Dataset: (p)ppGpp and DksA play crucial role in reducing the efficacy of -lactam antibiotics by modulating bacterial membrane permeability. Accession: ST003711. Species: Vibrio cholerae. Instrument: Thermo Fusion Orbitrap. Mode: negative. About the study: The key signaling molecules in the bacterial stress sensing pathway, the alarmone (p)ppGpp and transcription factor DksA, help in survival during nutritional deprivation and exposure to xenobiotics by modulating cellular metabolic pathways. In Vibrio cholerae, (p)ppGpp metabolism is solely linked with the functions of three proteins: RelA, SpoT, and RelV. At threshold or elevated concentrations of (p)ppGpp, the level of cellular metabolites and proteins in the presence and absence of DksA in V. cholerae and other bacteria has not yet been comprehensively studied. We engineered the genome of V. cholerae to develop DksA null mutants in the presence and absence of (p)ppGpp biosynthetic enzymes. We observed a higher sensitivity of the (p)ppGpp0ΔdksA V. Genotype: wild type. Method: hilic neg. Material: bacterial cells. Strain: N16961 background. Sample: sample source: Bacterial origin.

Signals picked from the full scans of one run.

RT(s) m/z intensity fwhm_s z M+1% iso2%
3 132.868 2.4e5 10 - - -
3 134.865 1.5e5 11 - - -
3 134.866 7.4e4 11 - - -
10 164.836 5.5e4 46 - - -
39 132.946 7.4e4 21 - - -
49 116.928 1.5e5 12 - - -
51 666.060 6.9e5 7 1 43 -
53 413.133 1.3e5 5 - - -
53 399.117 8.4e4 5 - - -
53 321.211 6.6e4 7 - - -
55 339.200 1.6e7 7 1 21 4
55 265.148 7.7e6 7 1 13 4
55 485.283 3.5e6 9 1 32 5
55 293.179 1.4e6 7 1 14 4
55 473.283 1.4e6 7 1 30 4
55 309.174 6.7e5 7 1 13 -
55 353.200 3.1e5 9 1 15 9
55 353.215 2.9e5 7 1 21 -
55 423.161 1.7e5 7 - - -
55 337.206 1.1e5 7 1 17 -
55 437.177 1.1e5 7 - - -
55 409.146 9.4e4 7 1 22 -
55 381.232 5.7e4 7 - - -
56 325.184 1.6e7 9 1 20 4
56 311.169 8.2e6 7 1 18 4
56 297.153 1.4e6 7 1 17 4
56 397.226 1.3e5 7 1 21 -
56 337.185 1.2e5 7 1 18 -
56 323.169 8.2e4 7 - - -
58 275.169 4.0e5 7 1 14 -
58 773.534 3.0e5 9 1 50 13
58 759.518 1.3e5 9 1 44 -
60 719.487 1.2e7 7 1 42 10
60 745.503 4.9e6 9 1 44 27
60 717.472 2.0e6 7 1 41 -
60 693.471 1.2e6 7 1 37 9
60 691.456 4.5e5 7 1 40 -
60 733.503 7.9e4 9 1 45 -
60 817.465 6.5e4 9 1 37 -
62 351.291 5.0e5 7 - - -
62 323.259 4.1e5 7 1 20 -
62 588.438 1.2e5 5 - - -
62 311.296 1.1e5 5 - - -
62 485.069 9.9e4 7 - - -
62 616.470 6.6e4 7 - - -
62 269.131 6.3e4 7 - - -
62 250.145 6.0e4 9 - - -
63 255.233 1.8e7 7 1 17 1
63 283.264 8.6e6 7 1 19 2
63 281.249 6.1e6 7 1 19 -
63 112.985 2.9e6 9 1 2 -
63 126.905 9.5e5 7 - - -
63 488.238 7.3e5 5 1 24 -
63 134.894 5.5e5 9 - - -
63 251.202 3.9e5 7 - - -
63 68.996 3.1e5 7 - - -
63 443.247 2.8e5 7 - - -
63 239.129 2.3e5 7 - - -
63 658.517 2.2e5 5 - - -
63 353.210 2.1e5 5 - - -
63 269.249 1.9e5 7 - - -
63 656.501 1.6e5 5 - - -
63 136.892 1.6e5 9 - - -
63 267.233 1.5e5 7 - - -
63 279.233 1.4e5 7 - - -
63 295.264 1.3e5 7 - - -
63 673.463 1.0e5 18 2 77 -
63 301.239 7.5e4 5 - - -
63 135.895 6.6e4 7 - - -
63 671.466 5.8e4 9 - - -
65 227.202 4.2e7 7 1 15 1
65 253.217 2.8e7 7 1 17 -
65 389.291 1.1e7 5 1 24 2
65 417.322 9.0e6 7 1 25 3
65 269.212 3.0e6 7 1 17 -
65 602.454 2.3e6 7 1 33 7
65 410.222 2.3e6 9 1 20 32
65 375.275 1.4e6 7 1 23 -
65 403.307 1.2e6 7 1 24 -
65 628.470 1.1e6 7 1 35 -
65 393.278 1.0e6 7 - - -
65 365.247 1.0e6 5 - - -
65 390.240 8.8e5 9 1 21 -
65 225.186 7.2e5 7 - - -
65 630.486 6.0e5 7 1 41 -
65 325.179 5.4e5 5 - - -
65 329.047 4.0e5 7 - - -
65 785.474 4.0e5 9 1 37 32
65 372.276 3.9e5 5 1 21 -
65 367.244 3.8e5 5 - - -
65 400.307 3.7e5 7 - - -
65 297.244 3.5e5 7 1 21 -
65 213.186 3.0e5 5 - - -
65 351.194 3.0e5 7 - - -
65 543.296 2.8e5 7 1 30 -
65 241.217 2.7e5 7 1 17 -
65 361.187 2.6e5 5 - - -
65 267.197 2.5e5 7 - - -
65 271.228 2.5e5 9 1 18 -
65 233.155 2.3e5 7 1 17 -
65 301.166 2.3e5 5 - - -
65 313.079 2.0e5 7 - - -
65 311.163 1.9e5 5 - - -
65 757.169 1.6e5 7 1 38 -
65 295.228 1.6e5 9 1 20 -
65 412.343 1.5e5 5 - - -
65 347.172 1.4e5 5 - - -
65 239.202 1.3e5 7 - - -
65 211.134 1.3e5 9 - - -
65 337.179 1.2e5 7 - - -
65 389.068 1.1e5 7 - - -
65 408.206 9.8e4 7 - - -
65 297.047 9.5e4 9 - - -
65 277.181 9.1e4 5 - - -
65 273.207 8.6e4 7 - - -
65 299.223 8.6e4 7 - - -
65 645.451 8.4e4 9 1 59 -
65 686.973 8.1e4 16 - - -
65 277.166 8.0e4 9 - - -
65 223.207 7.9e4 7 - - -
65 445.353 7.2e4 7 - - -
65 205.160 6.8e4 7 - - -
65 339.194 5.7e4 7 - - -
65 247.171 5.5e4 9 - - -
67 434.266 3.1e7 7 1 25 3
67 374.245 3.1e7 7 1 23 2
67 420.251 6.7e6 11 1 24 3
67 417.251 2.2e6 7 1 23 2
67 199.170 1.3e6 7 1 11 -
67 293.176 1.2e6 7 1 15 -
67 239.060 1.1e6 7 1 5 9
67 473.218 9.3e5 7 1 28 -
67 137.024 8.2e5 7 1 7 -
67 223.029 4.3e5 7 - - -
67 749.497 3.0e5 7 1 43 -
67 241.181 2.8e5 11 1 16 -
67 197.155 2.6e5 11 - - -
67 361.260 2.1e5 7 - - -
67 243.197 1.8e5 7 - - -
67 809.519 1.8e5 7 1 53 -
67 240.059 1.7e5 7 - - -
67 459.202 1.5e5 5 - - -
67 247.044 1.2e5 9 - - -
67 299.259 1.1e5 12 - - -
67 185.155 1.1e5 5 - - -
67 515.265 7.6e4 5 - - -
67 575.286 6.8e4 7 - - -
67 221.155 6.8e4 9 - - -
67 559.291 5.8e4 7 - - -
67 224.028 5.6e4 7 - - -
69 171.139 4.8e5 7 - - -
69 215.165 4.4e5 5 - - -
69 327.173 9.3e4 7 - - -
69 225.150 9.0e4 7 - - -
69 152.035 8.0e4 11 - - -
70 157.123 6.9e5 7 1 9 -
70 165.041 5.8e5 7 - - -
70 151.040 4.9e5 5 - - -
70 183.103 4.2e5 7 - - -
70 233.046 3.0e5 5 - - -
70 728.216 2.8e5 7 1 38 -
70 225.062 1.7e5 5 - - -
70 511.304 1.7e5 5 - - -
70 213.150 1.0e5 9 - - -
70 363.604 8.8e4 7 - - -
70 182.046 7.4e4 7 - - -
70 241.039 6.5e4 5 - - -
70 489.213 6.2e4 7 - - -
70 163.040 5.6e4 7 - - -
72 483.273 1.9e6 7 1 24 -
72 129.056 1.8e6 9 1 6 -
72 509.289 1.1e6 7 1 26 -
72 437.240 8.6e5 7 1 21 -
72 144.045 3.0e5 5 - - -
72 253.145 2.7e5 7 - - -
72 197.808 1.5e5 7 - - -
72 163.076 1.4e5 7 - - -
72 110.958 1.3e5 7 - - -
72 195.811 1.1e5 7 - - -
72 199.805 7.4e4 7 - - -
72 135.921 7.3e4 7 - - -
72 209.155 7.0e4 9 - - -
74 481.257 1.3e6 7 1 25 -
74 115.004 2.6e5 7 - - -
74 187.134 9.8e4 7 - - -
74 146.025 6.2e4 7 - - -
76 270.208 2.2e5 7 1 15 -
76 129.092 8.5e4 7 - - -
77 242.176 4.0e6 5 1 14 -
77 714.508 2.1e6 11 1 44 -
77 115.040 1.3e6 7 1 6 -
77 686.477 1.1e6 9 1 42 -
77 716.524 5.8e5 11 1 42 -
77 742.540 2.1e5 11 1 45 17
77 171.103 1.9e5 7 1 9 -
77 278.153 1.5e5 5 - - -
77 285.126 1.0e5 7 - - -
77 348.276 1.0e5 5 - - -
77 256.192 1.0e5 5 - - -
77 159.030 9.0e4 5 - - -
